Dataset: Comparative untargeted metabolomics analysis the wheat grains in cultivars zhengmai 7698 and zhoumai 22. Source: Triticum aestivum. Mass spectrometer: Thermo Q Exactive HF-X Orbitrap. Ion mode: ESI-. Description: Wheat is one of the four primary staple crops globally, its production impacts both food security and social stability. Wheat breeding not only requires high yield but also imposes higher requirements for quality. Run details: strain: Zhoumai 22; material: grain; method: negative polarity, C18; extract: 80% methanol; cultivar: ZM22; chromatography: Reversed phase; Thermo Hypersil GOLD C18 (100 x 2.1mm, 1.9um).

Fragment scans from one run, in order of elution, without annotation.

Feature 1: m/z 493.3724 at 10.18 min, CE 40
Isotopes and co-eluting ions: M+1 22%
  (112.985 : 1360)
  (140.171 : 508)
  (152.996 : 677)
  (213.837 : 716)
  (213.876 : 3328)
  (213.913 : 1371)
  (300.978 : 1305)
  (487.422 : 593)
  (493.373 : 10000)

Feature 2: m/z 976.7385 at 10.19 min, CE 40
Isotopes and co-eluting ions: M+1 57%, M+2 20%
  (78.958 : 1783)
  (152.996 : 475)
  (215.066 : 4604)
  (255.233 : 4272)
  (279.233 : 10000)
  (301.004 : 1104)
  (592.402 : 450)
  (602.068 : 400)
  (976.739 : 7368)

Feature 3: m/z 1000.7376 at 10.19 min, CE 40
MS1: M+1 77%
  (78.958 : 1534)
  (279.233 : 10000)
  (300.963 : 734)
  (301.006 : 1573)
  (710.479 : 605)
  (710.600 : 475)
  (1000.738 : 5967)

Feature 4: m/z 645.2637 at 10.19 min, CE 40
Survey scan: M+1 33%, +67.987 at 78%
  (62.985 : 2314)
  (97.051 : 2203)
  (152.996 : 4690)
  (281.252 : 5820)
  (300.983 : 10000)
  (509.298 : 9570)

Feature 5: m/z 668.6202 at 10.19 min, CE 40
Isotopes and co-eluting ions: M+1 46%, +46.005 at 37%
  (67.013 : 870)
  (91.971 : 994)
  (214.910 : 2673)
  (214.936 : 9624)
  (216.057 : 1250)
  (267.848 : 946)
  (301.002 : 2493)
  (323.338 : 3113)
  (668.621 : 10000)

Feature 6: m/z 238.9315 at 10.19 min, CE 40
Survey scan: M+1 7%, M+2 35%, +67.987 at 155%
  (74.990 : 484)
  (91.021 : 948)
  (102.956 : 7881)
  (112.986 : 646)
  (190.995 : 429)
  (223.028 : 10000)

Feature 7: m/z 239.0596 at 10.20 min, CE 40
  (74.990 : 480)
  (91.021 : 854)
  (102.956 : 7500)
  (112.986 : 501)
  (223.028 : 10000)

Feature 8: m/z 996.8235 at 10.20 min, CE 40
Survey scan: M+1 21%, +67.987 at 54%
  (96.932 : 1740)
  (127.152 : 1591)
  (168.145 : 1631)
  (295.982 : 1548)
  (300.988 : 10000)
  (309.166 : 1628)
  (672.855 : 2412)

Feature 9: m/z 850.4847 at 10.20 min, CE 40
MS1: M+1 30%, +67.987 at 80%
  (62.508 : 3828)
  (71.492 : 1361)
  (81.429 : 1392)
  (267.338 : 1487)
  (300.999 : 10000)
  (710.630 : 2910)

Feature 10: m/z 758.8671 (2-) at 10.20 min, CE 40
  (104.750 : 2168)
  (109.231 : 2137)
  (130.364 : 2328)
  (279.234 : 2405)
  (300.968 : 8555)
  (301.011 : 10000)
  (330.818 : 2822)
  (408.567 : 2252)
  (710.652 : 4231)

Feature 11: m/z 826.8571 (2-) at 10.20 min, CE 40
  (277.217 : 518)
  (279.233 : 10000)
  (281.249 : 715)
  (300.981 : 1318)
  (710.673 : 428)
  (766.541 : 8496)

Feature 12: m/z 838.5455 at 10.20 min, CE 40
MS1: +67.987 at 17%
  (78.958 : 3418)
  (81.870 : 2151)
  (126.997 : 2830)
  (294.231 : 2571)
  (300.981 : 10000)
  (301.045 : 4275)
  (369.457 : 2749)
  (443.501 : 2573)
  (609.782 : 2578)
